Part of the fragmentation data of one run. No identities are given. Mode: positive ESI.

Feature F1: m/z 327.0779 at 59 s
60-100% | 99.0047
25-60% | 153.0943,233.0770
5-25% | 151.9788,228.0470,229.2077,251.0854,309.0684
0-5% | 95.9992,191.1581

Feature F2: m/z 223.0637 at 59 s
60-100% | 148.9457
5-25% | 107.0352,120.9671,130.9256,159.1372,163.0499,208.9525
0-5% | 68.9841,137.0833,163.9596

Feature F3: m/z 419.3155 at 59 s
60-100% | 149.0086
25-60% | 70.9403
5-25% | 56.9433,85.0247,116.0782,213.9886

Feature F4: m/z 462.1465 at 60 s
60-100% | 358.9272
25-60% | 340.9859
5-25% | 90.9943,148.8776,166.9928,224.9633,324.9550,342.8497
0-5% | 223.0819,360.8459

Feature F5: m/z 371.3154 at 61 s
60-100% | 110.8969,128.8696,284.8860
25-60% | 70.9861,72.8954,91.0294,101.0067,146.9477
5-25% | 56.9724,286.0750

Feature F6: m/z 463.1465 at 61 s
60-100% | 359.8931
25-60% | 341.8859,358.9510
5-25% | 72.9685,90.8971,149.0503,150.0013,224.9629,226.0228,340.9686

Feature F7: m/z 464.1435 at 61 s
60-100% | 360.9250
25-60% | 342.9710
5-25% | 90.9918,148.9396,168.1231,225.0133,326.9853,340.9935,358.8923,359.9718

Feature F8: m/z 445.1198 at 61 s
60-100% | 358.8976
25-60% | 73.0384,148.9510,324.9736
5-25% | 166.8956,222.9882,224.9591,340.8711,342.7974,357.9048

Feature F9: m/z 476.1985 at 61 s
60-100% | 221.1204,224.9953
25-60% | 148.9702,298.9506
5-25% | 156.9302,167.1070,226.9278,237.0678,239.0225,280.9331

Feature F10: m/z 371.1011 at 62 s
60-100% | 111.0372,129.0120,284.9838
25-60% | 90.9933,101.0216,147.0094
5-25% | 71.0455,209.9770,269.0202,299.1686

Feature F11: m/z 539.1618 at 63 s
60-100% | 284.0411,299.9647,301.0289,301.9118
25-60% | 282.0450,283.0239,298.9425,346.9151,362.0058,417.9737

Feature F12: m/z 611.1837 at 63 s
60-100% | 355.0321
25-60% | 221.0192,285.0339,285.9410,298.9416,355.9696
5-25% | 148.9294,167.1716,222.0084,419.9191

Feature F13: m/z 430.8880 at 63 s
60-100% | 98.8876
5-25% | 70.9572,74.9171,209.0955,209.9427,211.1200,249.8498,344.9888,358.7839
0-5% | 284.1924

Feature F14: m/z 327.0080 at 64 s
60-100% | 98.9687
25-60% | 153.0795,233.0457,250.9568
5-25% | 105.0874,152.0588,227.0791,228.1551,228.9606
0-5% | 167.8985

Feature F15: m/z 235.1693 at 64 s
60-100% | 179.1076
25-60% | 56.9613,121.0034,189.1650
5-25% | 104.8982,133.0562,145.9783,147.0231,155.1103,175.0015

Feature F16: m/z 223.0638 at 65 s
60-100% | 148.8375
5-25% | 90.8645,121.0414,132.8631,209.0132
0-5% | 107.0242,135.0015,162.9713,177.0539,205.1210

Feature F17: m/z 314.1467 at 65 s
60-100% | 90.9047,91.9848,148.9034
25-60% | 149.9706
5-25% | 224.9987,225.9655
0-5% | 151.9158,261.0747

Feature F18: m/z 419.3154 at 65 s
60-100% | 148.9770
25-60% | 56.8996
5-25% | 70.9830,84.9227
0-5% | 187.1296

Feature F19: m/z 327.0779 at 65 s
60-100% | 98.9071
25-60% | 233.0329,250.9212
5-25% | 105.0971,153.1614,215.0819,228.1016,229.1296
0-5% | 145.0571,222.9259

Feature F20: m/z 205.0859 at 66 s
60-100% | 148.9459
25-60% | 56.9552,145.0360,187.0456
5-25% | 79.0451,102.9798,106.8824,117.9798,143.1055,173.0042

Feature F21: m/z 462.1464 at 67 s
60-100% | 358.8611
25-60% | 341.0640
5-25% | 90.9378,149.0177,167.0389,223.0585,225.0242,324.9456,429.0793
0-5% | 342.9749

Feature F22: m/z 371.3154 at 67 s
60-100% | 90.9790,111.0243,128.9736,284.9861
25-60% | 101.1160,146.9949
5-25% | 71.0626,83.0847,298.9715,302.8960

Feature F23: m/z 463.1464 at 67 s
60-100% | 359.9944
25-60% | 90.9218,149.0211,342.0276,358.9815
5-25% | 72.9541,223.1251,325.9720,340.9093,362.7587

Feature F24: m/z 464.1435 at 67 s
60-100% | 360.9158
25-60% | 343.0620,358.9485,360.1151
5-25% | 90.9374,148.8976,167.0673,225.0703,326.9274,431.1337

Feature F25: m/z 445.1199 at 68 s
60-100% | 358.9636
25-60% | 149.0693,224.9734
5-25% | 73.0376,98.9102,167.0207,198.2030,325.0031,362.3192
0-5% | 372.9107

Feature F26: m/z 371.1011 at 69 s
60-100% | 284.9393
25-60% | 90.8953,100.9846,111.0567,128.9602,146.8324
5-25% | 56.9792,70.9532,299.0793,303.1501

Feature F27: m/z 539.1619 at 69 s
60-100% | 300.0765,301.0477,302.0716
25-60% | 167.0192,280.9932,282.1678,283.0239,284.0099,299.1733,342.9486

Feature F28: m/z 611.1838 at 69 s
60-100% | 356.1180
25-60% | 148.9832,284.8951,285.8746,299.0907,355.0501
5-25% | 166.8700,221.0881,222.0119,419.9923

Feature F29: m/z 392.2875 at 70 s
60-100% | 148.9334,149.9154
5-25% | 56.9595,70.9818
0-5% | 72.0266,166.8898,282.7093,357.1741,358.8057

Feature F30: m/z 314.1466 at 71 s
60-100% | 90.9844
25-60% | 91.9927,149.0157,149.9773
0-5% | 96.8752,161.0674,225.9419,243.2212,278.9985

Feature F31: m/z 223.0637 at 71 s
60-100% | 148.9962
5-25% | 107.1450,121.0226,133.0235,205.1040,208.9034
0-5% | 69.0850,105.0200,161.0202,162.9673

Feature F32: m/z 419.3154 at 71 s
60-100% | 149.0144
25-60% | 71.0046,85.0194
5-25% | 216.9462,292.8208
0-5% | 171.9317,241.0592

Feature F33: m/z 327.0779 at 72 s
60-100% | 98.9762
25-60% | 233.0347
5-25% | 148.8333,152.1273,153.0069,159.1390,214.8737,227.0786,229.2143,251.1173

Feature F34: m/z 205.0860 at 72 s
60-100% | 149.0070
25-60% | 56.9023,80.9594,87.0354,104.8912,118.0016
5-25% | 106.9850,133.0561,145.0851,187.0986

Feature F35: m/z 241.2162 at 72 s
60-100% | 82.9292,94.9880,120.9426
25-60% | 56.9044,67.0066,80.8931,111.1170,139.0573,149.0292,196.0828

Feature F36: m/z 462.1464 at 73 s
60-100% | 358.8890
25-60% | 340.9136
5-25% | 90.8824,149.0040,166.9007,224.9228,325.0058,342.9095

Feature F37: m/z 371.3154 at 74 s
60-100% | 128.8801,284.8859
25-60% | 72.9337,90.9852,101.0527,111.1253,146.9978
5-25% | 70.9718,266.8757,299.0661

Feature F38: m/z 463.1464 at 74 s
60-100% | 359.9168
25-60% | 341.8847,358.8917
5-25% | 72.9026,90.9008,149.0013,150.0246,166.9469,224.9923,341.0308

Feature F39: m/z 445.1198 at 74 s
60-100% | 358.8307
25-60% | 72.9461,90.9506
5-25% | 147.0321,149.0243,166.9542,225.0557,325.0245,333.0217,340.8449

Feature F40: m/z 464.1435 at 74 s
60-100% | 360.9139
25-60% | 343.0115,360.0337
5-25% | 72.9128,91.0209,148.9838,224.9273,340.9983,342.1989,359.1308

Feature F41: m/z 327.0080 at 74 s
60-100% | 98.8788
5-25% | 149.0945,152.0830,153.0812,171.1041,228.0498,233.0910,251.0212
0-5% | 174.9528,215.0198

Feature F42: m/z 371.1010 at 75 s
60-100% | 284.9447
25-60% | 90.9781,100.9552,111.0067,129.0514
5-25% | 70.9281,72.9102,146.9838,268.8602,298.9380

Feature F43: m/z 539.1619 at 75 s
60-100% | 300.8648
25-60% | 91.0737,281.0829,281.8765,282.9544,284.0903,299.1147,299.9347,301.8894,361.9553

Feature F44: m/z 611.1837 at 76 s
60-100% | 284.9250,356.0839
25-60% | 220.9856,239.0064,285.8823,299.0619,299.9706,354.9772,420.0711
5-25% | 344.7408

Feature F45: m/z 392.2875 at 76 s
60-100% | 148.9335
25-60% | 150.0753
5-25% | 70.9425
0-5% | 287.0490,356.9297

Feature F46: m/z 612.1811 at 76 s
60-100% | 285.8897,287.0503,357.0838
25-60% | 90.9719,298.9735,355.0493
5-25% | 223.0276,239.2360,284.9402,301.0733

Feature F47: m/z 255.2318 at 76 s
60-100% | 56.9010,69.0799,95.1257,224.8271
25-60% | 55.0356,80.9520,83.0592,123.0968,149.1017,199.1538

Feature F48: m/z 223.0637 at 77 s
60-100% | 148.9843
5-25% | 121.0593,134.9902,163.1278,195.1427,208.8934
0-5% | 107.1080,164.8698,191.0601

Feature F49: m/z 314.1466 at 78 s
60-100% | 91.0016,91.9811
25-60% | 148.9532,149.9887
5-25% | 225.9669,261.2198
0-5% | 94.9676,133.0676,176.9703,253.0232

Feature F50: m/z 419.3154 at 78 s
60-100% | 148.9075
25-60% | 85.0029
5-25% | 70.9291,133.0471
0-5% | 157.0544,318.1413,342.2311,356.0316

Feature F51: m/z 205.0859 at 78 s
60-100% | 145.0521,148.8312
25-60% | 111.0122,116.9512,121.0346,162.9281,186.8760
5-25% | 104.9396,130.9129,141.0531

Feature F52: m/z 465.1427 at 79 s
60-100% | 360.0754,360.9202,361.9756
25-60% | 344.0379
5-25% | 90.9003,149.9273,166.9289,342.9384,358.7646,430.0316

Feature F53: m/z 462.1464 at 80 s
60-100% | 358.9623
25-60% | 340.9761
5-25% | 72.9654,90.9106,148.9864,167.0405,223.0389,224.9424,325.0242,428.9708

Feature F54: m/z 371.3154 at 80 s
60-100% | 100.9084,128.9063,285.0197
25-60% | 90.9918,110.9494,147.1005
5-25% | 70.9410,72.9165,281.0393,298.8697

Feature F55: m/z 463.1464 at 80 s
60-100% | 359.9454
25-60% | 342.0558,358.8730
5-25% | 72.9065,90.9100,148.9979,150.0181,224.9463,325.9528,340.9104

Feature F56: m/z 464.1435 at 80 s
60-100% | 360.9436
25-60% | 342.9498
5-25% | 74.0056,90.9744,148.9750,166.9747,224.9584,326.8655,359.0828,360.0388

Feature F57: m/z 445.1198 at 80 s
60-100% | 358.9421
25-60% | 148.9359,341.0599
5-25% | 72.9226,90.8955,111.0030,167.1321,225.1016,227.0772,325.0319

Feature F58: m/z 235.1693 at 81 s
60-100% | 178.9229
25-60% | 92.9023,104.9121,118.0065,119.0918,122.9699,136.9097,149.1468,155.1759,163.1899

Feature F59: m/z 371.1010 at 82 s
60-100% | 285.0376
25-60% | 90.9570,100.9868,110.9371,128.9064
5-25% | 72.9391,146.9647,166.8279,266.9677,268.9202

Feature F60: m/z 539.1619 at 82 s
60-100% | 300.1310,301.0096,301.7863
25-60% | 149.0346,150.1646,280.9974,282.0358,283.0871,298.9108,417.0632

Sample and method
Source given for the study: grassland soil
Acquired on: Orbitrap Fusion
Preparation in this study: Soil extracted with water; analysed by LC-MS on an Orbitrap Fusion.
Study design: Water extract of grassland soil from a prairie biological station was analysed by LC-MS as a tutorial dataset.
Method: Orbitrap Fusion
Setting: prairie grassland
Extract: water
Material: soil
Study: Konza Prairie soil LCMS analysis
Tags: soil, metals, grassland
Accession: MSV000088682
